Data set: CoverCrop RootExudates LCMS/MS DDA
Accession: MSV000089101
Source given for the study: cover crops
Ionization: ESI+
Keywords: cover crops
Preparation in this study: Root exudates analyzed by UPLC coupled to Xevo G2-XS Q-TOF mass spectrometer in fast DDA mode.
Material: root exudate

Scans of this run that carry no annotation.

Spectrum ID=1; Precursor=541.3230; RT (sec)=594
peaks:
524.245;35
523.324;24
512.221;26
484.284;33
463.176;32
461.204;62
451.822;29
426.186;27
421.183;27
394.123;23
391.204;29
391.143;30
387.290;24
385.242;29
374.228;29
373.202;24
372.166;27
358.147;23
354.872;30
352.292;29
324.244;21
322.073;23
278.060;30
269.253;26
246.218;100
228.201;21
227.205;21
215.020;30
210.087;21
185.083;26
182.058;25
153.104;29
130.123;25
117.090;21
106.079;36
89.057;24

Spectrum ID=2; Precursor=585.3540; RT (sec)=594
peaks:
570.168;37
553.491;37
553.346;43
550.914;33
549.335;48
545.847;44
538.350;46
503.342;41
459.275;32
445.299;37
444.257;32
421.784;41
396.959;52
393.387;32
384.200;32
371.136;33
363.234;44
359.213;62
333.265;46
287.054;44
277.183;86
273.243;43
271.233;62
269.147;35
235.138;68
201.032;40
177.111;32
172.106;59
161.088;33
157.109;32
147.006;32
135.050;40
133.090;41
117.089;33
105.069;100

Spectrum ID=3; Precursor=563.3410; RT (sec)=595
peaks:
563.349;100
545.479;6
534.344;5
533.337;9
524.254;11
523.151;5
517.250;5
488.329;6
487.281;6
482.120;6
464.830;6
450.271;5
447.760;11
444.251;6
441.202;5
440.252;5
427.173;5
424.282;5
407.215;9
405.097;5
391.860;13
376.252;6
366.233;6
360.284;5
337.037;6
331.254;6
317.129;6
301.102;7
265.117;6
247.069;5
235.063;6
195.067;10
160.080;9
160.074;5
104.104;6
91.055;5

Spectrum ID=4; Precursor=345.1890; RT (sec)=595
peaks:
305.247;33
302.253;38
288.267;70
286.186;32
277.074;40
271.146;43
271.135;100
246.144;57
245.168;33
243.137;37
231.118;29
205.102;73
195.077;29
187.085;44
183.069;32
180.881;51
163.149;33
163.084;29
147.104;48
145.104;52
135.112;37
114.984;30
110.970;29
110.105;29
105.079;30
85.027;30
83.055;29
72.046;33

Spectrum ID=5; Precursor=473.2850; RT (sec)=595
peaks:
455.214;38
445.819;33
433.245;40
429.320;39
415.314;33
415.303;33
413.152;32
402.109;42
392.255;29
392.215;33
367.256;33
364.154;39
351.180;31
351.164;35
350.183;58
310.212;100
302.103;36
275.181;64
259.130;40
236.926;36
209.069;42
203.101;54
201.120;33
198.095;53
197.124;32
192.103;33
190.993;33
171.120;54
166.958;65
145.079;75
144.095;33
140.070;38
123.090;54
120.052;43
115.962;47
110.038;32

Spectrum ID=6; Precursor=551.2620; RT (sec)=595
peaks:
534.159;49
533.456;51
533.411;67
529.287;56
521.248;77
495.272;63
489.128;63
482.688;65
473.243;100
438.210;63
428.791;65
428.111;53
425.199;58
402.159;51
381.202;70
378.247;51
377.229;53
377.198;56
373.205;51
367.186;51
351.223;46
348.879;56
336.275;46
332.087;46
325.675;63
325.164;49
287.137;46
258.113;58
228.115;63
220.864;63
218.131;49
198.132;93
190.160;46
175.132;56
81.030;46
79.056;49

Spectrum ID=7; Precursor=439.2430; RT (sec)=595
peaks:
422.290;44
401.176;37
374.364;46
372.168;87
369.218;74
358.201;52
357.832;52
357.150;44
355.179;39
354.188;50
340.167;85
339.125;52
336.123;100
330.241;43
317.168;85
312.928;39
303.148;41
292.043;37
279.982;37
279.164;39
270.135;46
255.222;69
255.075;56
237.111;59
229.149;52
219.095;39
203.107;37
170.997;37
168.046;37
159.081;37
145.122;44
135.049;48
133.092;61
121.103;39
115.089;48
105.068;37

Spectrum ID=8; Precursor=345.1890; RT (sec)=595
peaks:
330.080;38
325.170;45
309.150;48
305.250;25
304.257;30
287.995;25
287.205;31
273.101;27
264.169;75
262.150;27
259.062;25
255.202;30
247.160;30
228.151;31
222.894;37
220.117;30
216.049;30
206.119;30
190.143;35
185.144;32
182.082;38
180.082;25
171.115;37
165.092;27
164.080;61
148.007;34
133.101;27
130.887;25
129.065;32
125.006;48
119.066;25
95.087;32
69.075;100
69.068;27

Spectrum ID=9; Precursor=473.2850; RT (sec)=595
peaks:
455.313;55
442.205;51
442.189;40
433.228;37
415.300;73
415.283;32
407.117;27
398.204;40
392.143;39
389.271;29
365.158;31
351.166;40
351.129;100
350.164;28
345.178;33
335.191;40
329.115;57
321.156;27
315.236;28
311.102;29
261.142;32
237.143;32
235.145;32
228.096;47
217.086;32
213.096;47
213.082;27
212.086;27
212.076;29
195.917;27
195.139;32
181.052;43
172.076;32
145.054;25
139.998;36
95.088;31

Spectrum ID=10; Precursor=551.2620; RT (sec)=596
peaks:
540.220;49
516.337;45
511.082;40
506.245;58
499.808;48
491.171;82
478.250;45
470.175;36
467.289;31
463.217;31
447.164;61
436.381;45
435.283;34
433.193;52
411.177;100
381.349;42
368.208;36
367.210;37
359.136;31
353.228;40
339.185;33
332.095;45
308.858;43
306.139;37
305.839;39
259.169;36
251.083;30
250.129;30
239.135;30
238.129;30
188.982;31
174.063;55
138.070;61
107.080;30
105.071;45
57.076;51

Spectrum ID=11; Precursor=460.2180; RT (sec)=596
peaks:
428.186;49
419.312;68
419.194;44
413.109;44
401.279;46
398.304;49
397.269;46
394.189;71
385.237;46
384.669;49
380.214;46
379.185;49
378.320;56
363.067;44
362.181;68
340.168;61
338.039;49
324.685;61
324.167;63
324.110;61
317.217;59
303.265;100
265.115;95
249.107;88
216.072;49
213.092;66
210.901;46
160.069;66
151.081;46
151.036;81
125.099;68
105.071;61
95.084;56
69.074;93

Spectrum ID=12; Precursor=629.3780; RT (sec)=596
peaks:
612.377;72
599.266;40
568.304;50
509.088;48
492.227;43
490.257;59
490.131;40
479.160;38
475.195;36
472.167;36
468.728;43
437.998;36
425.063;41
418.258;55
407.247;50
386.330;57
386.276;43
374.220;41
373.218;38
372.201;40
365.844;69
306.257;45
295.001;43
290.116;50
287.115;36
259.068;38
238.094;34
235.112;100
210.115;72
167.071;52
161.079;34
160.077;41
133.090;41
119.052;71
105.072;55
87.046;47

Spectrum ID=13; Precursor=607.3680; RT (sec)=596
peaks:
589.312;76
549.235;34
548.308;47
547.309;36
527.097;60
509.019;41
485.355;36
483.286;43
469.392;59
453.219;34
447.253;34
439.234;38
433.238;40
429.110;34
420.985;38
416.193;34
407.233;41
406.146;34
378.214;53
368.185;34
367.202;36
339.214;34
330.093;43
325.335;34
290.142;52
289.141;34
283.221;34
276.735;59
263.015;34
219.131;100
175.118;48
161.131;45
133.084;74
133.062;66
125.106;59
115.078;60

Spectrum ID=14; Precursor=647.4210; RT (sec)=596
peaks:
630.255;41
618.279;57
617.354;41
608.326;47
607.244;49
604.209;100
576.348;41
572.790;49
564.943;39
561.316;39
483.249;41
476.265;41
461.979;39
458.017;39
456.237;69
442.762;67
438.363;45
419.187;47
395.224;39
390.434;55
372.127;43
366.153;67
352.201;39
351.219;39
339.153;37
327.251;47
310.234;37
301.217;47
301.116;53
217.158;45
215.083;45
153.093;45
141.981;55
130.059;39
109.102;39

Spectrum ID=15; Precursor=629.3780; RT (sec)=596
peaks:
607.393;32
596.446;31
564.582;26
552.393;25
549.352;46
539.924;24
537.237;38
507.272;24
505.594;33
505.365;25
478.259;41
473.190;40
418.142;33
412.222;23
404.242;24
404.217;28
403.240;29
378.280;100
375.144;25
373.158;23
369.203;23
359.133;47
339.185;40
330.073;23
315.187;44
266.182;25
219.118;24
178.119;24
175.125;24
166.138;29
160.079;23
145.055;23
133.085;23
130.101;24
123.081;23
87.045;25

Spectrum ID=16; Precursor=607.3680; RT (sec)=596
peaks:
599.476;40
590.390;67
590.259;41
589.316;30
565.191;30
563.298;47
563.185;30
547.444;36
547.196;60
544.309;34
521.106;40
478.775;36
439.243;30
437.177;54
410.364;50
407.099;30
398.316;53
395.286;43
391.184;37
383.211;29
355.082;37
344.874;29
318.098;31
299.164;29
295.214;31
292.079;29
237.087;41
234.109;33
233.074;33
228.200;100
227.115;44
198.145;30
197.104;34
153.096;34
128.102;31
120.041;29

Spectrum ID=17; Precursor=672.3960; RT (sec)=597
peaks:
672.387;24
656.405;29
655.390;25
655.371;26
643.359;13
635.366;33
612.243;13
590.977;15
553.464;25
552.323;18
551.319;64
470.158;16
447.260;18
447.247;15
434.225;16
413.127;25
402.108;15
383.224;17
373.227;13
373.210;26
373.176;16
329.884;13
275.135;13
271.157;15
269.166;31
263.193;15
252.114;12
227.205;45
225.135;13
225.127;18
210.198;15
207.078;17
177.119;80
133.085;100
115.084;30
105.073;41

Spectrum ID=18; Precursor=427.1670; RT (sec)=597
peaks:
396.179;4
387.215;4
387.146;15
386.289;8
386.187;6
384.148;4
379.327;4
367.271;4
356.122;4
341.118;6
339.326;6
337.258;4
328.225;4
325.339;10
325.321;6
324.326;100
304.155;4
290.208;4
289.163;5
277.212;5
221.069;4
220.116;4
220.097;4
214.077;6
202.128;9
197.095;4
177.130;5
165.089;6
126.090;4
114.900;7

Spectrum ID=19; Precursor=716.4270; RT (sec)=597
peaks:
699.421;22
656.170;14
635.371;17
595.347;100
566.329;26
551.330;18
542.257;13
532.349;18
492.310;46
479.791;16
467.195;24
426.246;39
417.239;14
373.229;17
373.211;50
347.109;13
322.136;18
313.182;22
313.169;24
299.183;16
295.187;15
269.160;56
269.144;18
252.145;20
225.125;45
223.122;57
223.112;14
221.144;24
209.118;24
177.111;27
160.076;50
133.094;36
133.088;70
131.073;17
105.072;44
89.064;16

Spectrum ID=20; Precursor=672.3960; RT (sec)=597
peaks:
672.392;31
655.388;49
655.291;54
642.941;20
639.460;24
637.321;28
611.373;52
590.972;21
568.193;19
551.333;100
551.319;32
445.254;23
373.211;54
357.209;26
348.160;25
338.199;22
329.210;34
328.840;20
327.180;36
313.176;42
286.173;41
283.915;35
267.122;40
253.182;19
234.185;20
227.202;88
223.118;28
221.137;19
212.125;20
209.119;28
133.091;18
133.084;36
123.084;21
107.088;21
89.072;26
87.041;43

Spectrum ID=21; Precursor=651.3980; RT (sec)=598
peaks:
651.403;100
639.565;3
617.398;3
617.293;3
611.329;3
610.392;3
608.341;3
605.350;3
593.326;3
588.308;4
536.022;3
530.088;4
520.260;4
505.191;4
456.972;6
442.163;3
435.312;3
435.255;3
428.713;3
397.184;11
382.211;3
367.205;5
354.198;3
351.154;3
340.164;3
339.164;3
321.218;4
288.147;4
281.695;5
271.176;6
256.156;3
254.086;6
231.926;3
212.000;7
193.086;3
121.031;3

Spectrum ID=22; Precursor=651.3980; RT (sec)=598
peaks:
651.407;100
635.390;4
633.365;4
630.834;2
615.388;3
614.325;4
576.445;3
523.293;2
523.224;3
478.229;3
467.381;3
460.243;7
455.233;4
437.122;2
424.244;4
415.066;3
415.001;3
397.968;3
386.199;3
376.253;3
345.086;3
343.230;3
300.149;3
273.120;3
236.116;3
235.123;3
234.183;3
210.143;2
177.118;4
163.130;2
153.090;2
141.014;2
134.085;3
89.064;3
85.066;2
59.043;2

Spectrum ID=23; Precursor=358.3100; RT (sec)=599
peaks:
340.197;23
329.135;22
327.136;21
318.193;21
317.197;23
305.245;48
305.137;100
301.201;30
287.109;23
277.873;21
249.118;28
247.111;23
230.225;22
228.098;30
224.835;25
211.087;32
209.139;24
207.094;23
203.114;29
175.060;31
150.137;22
150.121;21
147.127;28
130.862;25
127.057;51
119.089;44
111.081;24
79.060;44

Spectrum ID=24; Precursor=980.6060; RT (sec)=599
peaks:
980.594;100
973.340;2
972.919;2
965.568;2
964.570;6
963.600;5
963.565;14
936.184;3
874.062;2
859.540;2
859.518;3
854.360;2
720.873;3
699.442;2
681.393;3
662.302;2
619.833;2
609.815;2
591.292;2
500.204;2
485.298;2
397.239;1
373.240;3
369.224;2
358.204;2
355.229;2
309.184;2
251.140;3
225.131;2
221.140;2
177.117;6
133.088;11
105.080;1
103.058;2
89.066;1
89.060;3

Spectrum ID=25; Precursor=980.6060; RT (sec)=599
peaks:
964.609;12
964.573;64
963.618;32
963.557;100
962.402;12
935.513;16
918.477;19
913.473;25
897.270;12
879.399;12
842.358;15
796.538;14
703.395;18
695.365;15
677.009;15
620.435;14
612.659;16
591.966;12
534.347;14
533.302;12
493.913;12
485.308;12
422.791;12
395.195;13
357.205;11
353.213;21
329.186;22
309.187;31
267.143;12
265.168;31
225.121;18
220.064;12
219.122;30
201.116;11
133.084;48
88.048;11

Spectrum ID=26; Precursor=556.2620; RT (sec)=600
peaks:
538.215;15
534.294;21
534.272;25
527.788;17
512.246;32
490.737;42
485.228;20
463.728;16
439.307;31
411.059;53
378.145;15
375.196;20
372.178;17
372.155;14
367.184;18
355.209;18
336.173;16
321.226;17
313.186;20
288.218;14
287.126;18
264.160;14
261.152;14
259.197;16
255.065;14
229.184;25
227.209;14
225.131;36
218.041;14
178.060;18
177.020;14
133.084;25
117.091;14
105.081;20
105.069;100
89.056;14

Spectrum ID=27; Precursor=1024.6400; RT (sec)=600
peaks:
1016.369;13
1008.591;51
1007.594;100
947.912;14
945.424;23
925.991;25
924.761;16
904.566;24
884.098;36
839.251;17
788.258;14
738.022;12
632.382;23
577.344;25
487.254;17
485.308;12
441.271;22
397.260;16
397.241;24
373.215;14
335.240;13
328.147;13
313.161;15
310.194;19
303.121;12
266.276;14
263.187;12
225.132;14
175.095;18
173.113;14
133.091;54
133.080;34
105.073;15
105.065;12
89.058;40
81.070;19

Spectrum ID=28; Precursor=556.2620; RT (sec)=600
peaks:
534.771;32
534.287;17
534.259;54
472.652;34
458.269;20
451.291;15
426.954;16
423.506;20
419.260;17
402.325;37
373.217;18
371.163;35
331.173;16
321.163;16
307.194;19
276.103;30
271.088;17
269.191;14
269.169;30
269.150;22
253.141;16
230.130;14
227.207;14
216.158;20
208.146;54
199.147;15
189.041;14
177.098;16
133.083;32
112.117;19
107.090;16
105.070;100
89.060;17
89.056;15
87.048;25
79.056;29

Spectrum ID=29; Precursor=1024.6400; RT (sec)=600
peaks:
1008.614;86
1008.441;30
1007.612;46
1007.587;55
1007.546;29
943.015;52
936.717;33
929.195;31
887.256;30
870.491;37
868.561;33
833.262;29
801.418;35
793.664;36
772.254;29
726.418;39
676.297;28
658.374;100
461.258;26
374.209;47
373.207;25
372.195;28
353.223;25
329.183;28
328.177;43
309.203;33
298.171;39
281.034;31
263.143;29
177.133;26
177.116;40
177.107;47
167.112;33
161.120;48
105.070;59
89.059;28

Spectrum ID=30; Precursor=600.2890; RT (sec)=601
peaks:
579.315;51
578.735;25
578.297;70
571.313;75
571.301;28
570.805;46
570.309;21
568.299;21
556.279;25
519.043;23
493.069;22
488.265;26
465.224;20
457.207;35
435.190;23
431.115;21
417.239;25
397.249;21
379.972;23
374.195;23
373.209;24
372.182;20
324.151;23
309.988;20
303.119;24
239.152;20
233.070;50
229.088;33
203.097;25
187.026;20
171.111;27
160.079;23
145.063;27
133.096;100
133.086;40
105.069;53

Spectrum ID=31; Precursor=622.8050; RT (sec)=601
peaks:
601.348;25
601.301;60
600.806;42
600.307;100
593.322;57
582.302;28
582.277;31
581.313;23
580.397;29
578.775;26
567.727;30
563.416;30
554.832;23
554.361;22
544.217;58
487.109;33
483.766;29
443.212;21
433.920;35
430.172;41
410.258;24
405.048;44
400.933;24
382.137;25
375.305;50
336.211;28
329.203;29
199.128;22
177.116;68
133.087;41
123.090;41
121.063;26
106.080;39
105.070;95
89.066;26
73.066;25

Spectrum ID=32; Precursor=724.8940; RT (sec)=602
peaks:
724.903;100
708.320;1
706.009;1
704.039;1
703.414;1
696.441;2
663.296;1
653.935;1
643.358;1
643.224;2
633.299;1
540.234;1
513.898;2
511.226;2
509.170;1
502.345;1
498.179;1
498.031;1
497.235;1
497.213;1
465.303;2
459.172;2
433.233;2
431.209;1
396.255;1
378.387;1
377.148;1
371.157;1
350.240;1
341.213;1
267.155;1
251.153;1
230.779;1
125.059;1
124.080;2
97.027;1

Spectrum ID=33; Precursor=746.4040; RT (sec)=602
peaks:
746.412;100
733.404;2
729.520;4
729.378;3
727.444;2
705.383;4
675.337;2
665.353;2
664.411;2
618.010;4
617.695;2
590.307;3
574.731;2
549.685;3
471.195;2
399.239;2
399.161;3
362.681;3
359.287;4
353.225;3
229.036;2
228.206;3
227.200;56
160.076;3
133.086;4

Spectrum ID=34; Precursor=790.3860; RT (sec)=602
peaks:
784.724;22
773.540;30
772.125;15
762.409;16
761.385;13
750.253;14
741.185;13
702.902;20
673.339;13
653.975;15
566.171;15
545.291;18
524.425;13
523.386;30
511.156;16
510.792;15
464.018;15
443.250;21
443.207;14
435.209;13
395.304;19
343.129;19
271.232;38
233.187;52
233.179;40
233.169;26
227.210;36
227.194;22
175.132;100
174.121;17
173.112;13
133.100;18
117.097;45
117.089;24
101.068;13
59.048;18

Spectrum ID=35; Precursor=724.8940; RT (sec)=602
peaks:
683.953;29
681.375;36
667.871;58
664.424;30
646.661;27
643.304;27
641.866;38
638.480;27
621.220;50
591.394;33
586.778;30
577.279;33
547.233;27
505.943;42
504.812;27
495.488;49
453.838;42
452.267;27
450.316;42
445.197;30
439.187;27
437.664;29
432.119;36
398.164;30
382.178;27
377.229;27
374.231;86
369.135;27
355.216;100
337.221;27
321.199;29
319.232;44
306.128;27
210.085;36
210.059;30
156.962;86

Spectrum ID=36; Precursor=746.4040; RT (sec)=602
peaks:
746.414;58
729.511;6
729.480;4
685.495;3
606.282;3
359.273;3
228.213;11
228.201;16
227.200;100
177.123;5
177.110;5
133.088;9
123.086;3

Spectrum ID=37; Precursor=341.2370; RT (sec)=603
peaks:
324.179;30
313.182;24
307.194;26
302.076;23
301.085;39
301.073;100
300.124;28
296.208;28
261.102;22
255.236;29
255.212;30
249.110;22
233.119;24
226.989;27
225.129;27
212.117;31
202.128;37
194.997;48
175.141;21
173.139;22
173.128;40
161.039;28
159.107;27
158.998;23
157.060;27
152.058;22
147.119;21
135.116;52
133.101;21
131.098;31
131.047;24
117.067;28
109.105;24
99.084;22
95.086;21
83.088;22

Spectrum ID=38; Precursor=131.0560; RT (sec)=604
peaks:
129.068;10
128.056;16
126.966;8
124.983;6
124.969;22
124.962;11
122.959;5
116.068;6
116.060;26
115.063;15
115.052;42
100.958;5
98.965;34
97.956;13
92.055;13
91.061;29
91.055;100
89.035;5
84.950;7
83.943;19
83.937;6
81.937;5
70.988;5
69.994;16
65.040;5
57.934;7

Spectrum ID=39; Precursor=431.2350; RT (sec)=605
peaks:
401.100;40
395.213;23
391.278;26
391.147;18
390.215;100
373.227;22
347.219;19
332.202;22
317.191;19
314.137;25
313.122;28
308.247;21
303.152;19
303.088;27
293.152;32
287.152;20
272.943;24
269.114;31
259.987;19
259.137;33
259.092;24
250.110;19
248.081;28
238.160;22
233.118;18
223.127;21
219.140;22
217.051;18
209.132;22
206.104;19
170.105;36
162.975;19
151.077;20
133.095;19
123.084;24

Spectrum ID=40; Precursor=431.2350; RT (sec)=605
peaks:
431.229;26
414.307;25
391.289;32
391.272;26
391.152;48
390.340;27
390.295;25
389.340;26
384.219;37
377.257;38
373.235;55
371.950;34
371.161;100
364.207;33
347.183;52
343.265;55
333.162;33
330.261;27
316.133;48
286.076;27
277.143;25
262.969;29
251.173;29
251.048;45
248.128;26
235.125;30
225.155;33
221.159;36
216.181;37
207.069;25
199.146;32
193.121;25
135.043;25
118.071;53
111.112;25
